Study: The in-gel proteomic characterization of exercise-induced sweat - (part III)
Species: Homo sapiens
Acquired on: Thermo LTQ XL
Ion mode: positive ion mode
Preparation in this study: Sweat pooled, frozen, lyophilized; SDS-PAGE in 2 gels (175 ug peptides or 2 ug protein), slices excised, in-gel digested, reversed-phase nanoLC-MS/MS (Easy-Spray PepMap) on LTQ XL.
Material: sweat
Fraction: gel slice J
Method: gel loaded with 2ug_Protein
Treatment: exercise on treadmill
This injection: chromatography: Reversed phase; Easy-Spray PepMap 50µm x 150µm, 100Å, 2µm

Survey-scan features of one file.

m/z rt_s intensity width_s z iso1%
948.831 3308 1.1e4 31 - -
837.133 3308 1.1e4 78 - -
959.472 3308 1.0e4 134 - -
930.649 3316 2.2e4 71 - -
960.130 3316 1.2e4 39 - -
733.884 3316 1.1e4 47 - -
881.485 3316 1.1e4 189 - -
577.124 3316 8.3e3 253 - -
583.988 3316 8.0e3 71 - -
933.817 3316 6.9e3 111 - -
431.083 3324 1.1e4 182 - -
1113.577 3332 3.2e4 110 - -
783.576 3332 1.7e4 87 - -
1119.516 3332 1.6e4 87 - -
995.827 3332 1.4e4 63 - -
935.148 3332 1.1e4 181 - -
673.370 3332 9.8e3 150 - -
1465.757 3332 9.6e3 158 - -
1325.813 3340 3.7e4 24 - -
1325.212 3340 2.4e4 48 - -
676.663 3340 1.7e4 127 - -
951.485 3340 1.1e4 127 - -
636.319 3340 9.1e3 48 - -
618.817 3340 8.8e3 87 - -
714.609 3340 7.5e3 63 - -
931.480 3340 7.4e3 87 - -
837.278 3348 1.0e4 72 - -
1007.541 3348 7.7e3 96 - -
950.481 3356 8.5e3 48 - -
435.225 3356 8.2e3 103 - -
1171.584 3364 1.5e4 64 - -
691.046 3364 1.3e4 64 - -
965.123 3364 1.1e4 119 - -
1458.328 3364 1.0e4 79 - -
710.863 3364 9.3e3 103 - -
665.680 3372 1.0e4 55 - -
964.124 3372 8.4e3 64 - -
806.425 3380 9.1e3 96 - -
1208.551 3388 2.5e4 31 - -
361.024 3388 8.7e3 127 - -
771.074 3411 1.4e4 86 - -
416.035 3411 8.6e3 119 - -
1692.396 3411 6.8e3 111 - -
719.545 3419 1.2e4 96 - -
925.088 3427 2.5e4 71 - -
880.983 3427 1.6e4 134 - -
837.277 3427 1.5e4 55 - -
1154.609 3427 1.1e4 56 - -
970.525 3427 7.6e3 56 - -
775.409 3435 1.6e4 79 - -
430.886 3435 8.5e3 110 - -
418.993 3435 6.2e3 79 - -
1422.614 3443 3.4e4 79 - -
743.371 3443 1.8e4 86 - -
1015.244 3443 1.7e4 40 - -
1256.490 3443 1.2e4 63 - -
726.393 3443 1.1e4 40 - -
1185.781 3451 1.4e4 71 - -
961.137 3451 1.4e4 47 - -
964.459 3459 1.8e4 86 - -
949.822 3459 1.4e4 39 - -
927.149 3459 1.2e4 111 - -
923.689 3466 1.1e5 71 - -
923.488 3466 1.0e5 79 1 18
928.486 3466 4.5e4 38 - -
953.810 3466 3.4e4 46 3 112
826.444 3466 3.3e4 54 - -
926.290 3466 2.9e4 38 - -
1422.362 3466 2.7e4 55 - -
952.810 3466 2.7e4 47 - -
706.373 3466 2.6e4 62 - -
1419.226 3466 2.5e4 46 2 193
968.015 3466 2.3e4 79 - -
925.889 3466 2.3e4 31 - -
1684.733 3466 2.3e4 22 - -
976.321 3466 2.2e4 63 - -
970.490 3466 2.1e4 22 - -
1269.063 3466 2.1e4 79 - -
961.805 3466 1.9e4 47 - -
976.655 3466 1.9e4 71 - -
920.152 3466 1.9e4 46 3 129
894.457 3466 1.7e4 55 - -
917.491 3466 1.4e4 150 2 117
701.370 3466 1.4e4 87 - -
1141.600 3466 1.4e4 86 - -
995.498 3466 1.4e4 71 2 66
917.003 3466 1.4e4 38 - -
711.879 3466 1.1e4 126 - -
953.480 3466 1.1e4 47 - -
995.329 3466 1.1e4 94 - -
1258.305 3474 1.1e5 570 - -
1070.528 3474 9.7e4 86 1 25
1408.235 3474 9.1e4 38 2 130
923.288 3474 7.4e4 62 - -
708.124 3474 7.3e4 54 - -
923.889 3474 5.4e4 110 - -
1254.694 3474 4.2e4 54 1 83
923.087 3474 3.9e4 38 1 94
1037.538 3474 3.5e4 54 - -
812.596 3474 3.4e4 71 - -
